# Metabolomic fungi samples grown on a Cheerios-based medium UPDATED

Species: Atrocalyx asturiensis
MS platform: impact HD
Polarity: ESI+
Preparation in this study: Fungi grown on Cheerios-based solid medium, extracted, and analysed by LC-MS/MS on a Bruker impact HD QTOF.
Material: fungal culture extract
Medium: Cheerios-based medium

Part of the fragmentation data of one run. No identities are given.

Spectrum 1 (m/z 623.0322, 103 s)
623.0326 / 9999, 558.0175 / 2134, 541.0143 / 1682, 540.0050 / 7462, 477.9876 / 2602, 475.9987 / 1713, 457.9767 / 551, 455.9886 / 1002, 416.9534 / 611, 415.9755 / 859, 413.9800 / 985, 393.9698 / 1826, 391.9763 / 529, 353.9542 / 702, 352.9533 / 559, 349.9652 / 520, 289.9391 / 551, 274.9305 / 854

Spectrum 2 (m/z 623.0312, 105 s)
623.0327 / 9999, 602.0321 / 459, 558.0206 / 1334, 541.0076 / 1069, 540.0039 / 6906, 478.9812 / 486, 477.9886 / 2245, 475.9940 / 1951, 455.9857 / 1256, 415.9744 / 897, 413.9783 / 983, 393.9694 / 2144, 354.9392 / 523, 351.9555 / 669, 333.9478 / 508, 331.9565 / 422, 290.9340 / 392, 289.9398 / 725

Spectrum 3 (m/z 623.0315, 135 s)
623.0307 / 9999, 558.0156 / 3142, 541.0068 / 819, 540.0079 / 9427, 477.9886 / 2135, 475.9856 / 1416, 455.9887 / 956, 415.9781 / 801, 414.9627 / 469, 413.9721 / 1216, 393.9691 / 1047, 351.9629 / 1192, 331.9572 / 719, 311.9461 / 442, 289.9461 / 487, 287.9446 / 542, 267.9374 / 633, 245.9390 / 473

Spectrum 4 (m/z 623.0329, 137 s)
623.0330 / 9999, 558.0151 / 3025, 542.0088 / 647, 541.0070 / 1381, 540.0034 / 9341, 494.0068 / 642, 477.9904 / 3328, 475.9955 / 2713, 455.9824 / 1941, 416.9536 / 954, 415.9725 / 1195, 413.9747 / 1030, 393.9674 / 1903, 333.9445 / 778, 331.9503 / 1239, 290.9272 / 631, 289.9476 / 882, 269.9398 / 581

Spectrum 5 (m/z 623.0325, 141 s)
623.0325 / 9999, 558.0170 / 3959, 541.0045 / 463, 540.0036 / 9028, 477.9897 / 3545, 475.9991 / 1607, 457.9828 / 848, 455.9832 / 656, 415.9699 / 1425, 413.9770 / 690, 393.9709 / 1001, 373.9669 / 838, 333.9515 / 690, 331.9552 / 671, 329.9615 / 557, 289.9358 / 606, 288.9330 / 473, 204.9757 / 562

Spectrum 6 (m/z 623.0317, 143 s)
623.0339 / 9999, 559.0121 / 578, 558.0145 / 2907, 542.0175 / 803, 541.0063 / 1057, 540.0074 / 7783, 479.9894 / 524, 477.9895 / 2471, 475.9944 / 1845, 457.9771 / 758, 455.9852 / 2041, 416.9687 / 509, 415.9726 / 994, 413.9830 / 563, 393.9714 / 2055, 353.9512 / 744, 351.9574 / 636, 331.9558 / 994

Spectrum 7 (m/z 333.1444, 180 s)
274.0916 / 399, 273.0865 / 2846, 269.1286 / 639, 255.0753 / 1088, 231.0770 / 876, 227.0823 / 394, 222.1113 / 392, 203.0818 / 867, 166.0486 / 459, 164.0349 / 428, 163.0722 / 1589, 148.0384 / 698, 139.0578 / 719, 138.0544 / 9999, 127.0560 / 417, 126.0544 / 3691, 124.0382 / 1473, 106.0279 / 456

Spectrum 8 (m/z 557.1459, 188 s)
329.1573 / 303, 266.1101 / 1514, 265.1068 / 9999, 260.0867 / 451, 248.0997 / 228, 247.0956 / 2036, 234.0842 / 299, 233.0792 / 1443, 215.0704 / 550, 187.0745 / 279

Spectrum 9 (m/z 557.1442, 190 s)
266.1108 / 1305, 265.1068 / 9999, 261.0927 / 235, 260.0880 / 1218, 248.1007 / 418, 247.0956 / 2118, 234.0851 / 219, 233.0815 / 1384, 215.0682 / 573, 189.0883 / 248, 187.0740 / 370

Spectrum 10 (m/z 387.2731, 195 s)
371.1107 / 659, 370.1082 / 1087, 313.1089 / 237, 265.1103 / 251, 255.1191 / 251, 206.1340 / 1413, 205.1304 / 9999, 196.1304 / 237, 195.0284 / 428, 179.1220 / 300, 178.1197 / 2192, 152.0693 / 723

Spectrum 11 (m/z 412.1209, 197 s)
308.0507 / 2295, 307.0632 / 851, 306.0674 / 1093, 305.0636 / 9999, 292.1097 / 795, 291.0983 / 1426, 291.0388 / 638, 290.0407 / 5590, 277.0695 / 1448, 276.0777 / 1033, 274.0465 / 1377, 260.0848 / 798, 259.0712 / 996, 251.1104 / 951, 250.1056 / 2481, 231.0792 / 690, 209.0766 / 1526, 161.0030 / 1346

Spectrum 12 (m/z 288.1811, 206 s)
286.1315 / 881, 233.0425 / 237, 221.1179 / 285, 220.1160 / 1673, 193.0771 / 807, 192.0677 / 220, 164.0559 / 1680, 160.0597 / 959, 153.0567 / 1002, 152.0556 / 9999, 151.0771 / 223, 139.0105 / 231, 135.0525 / 1525, 135.0288 / 1533, 109.0511 / 480, 108.0425 / 339, 107.0344 / 316, 97.0621 / 615
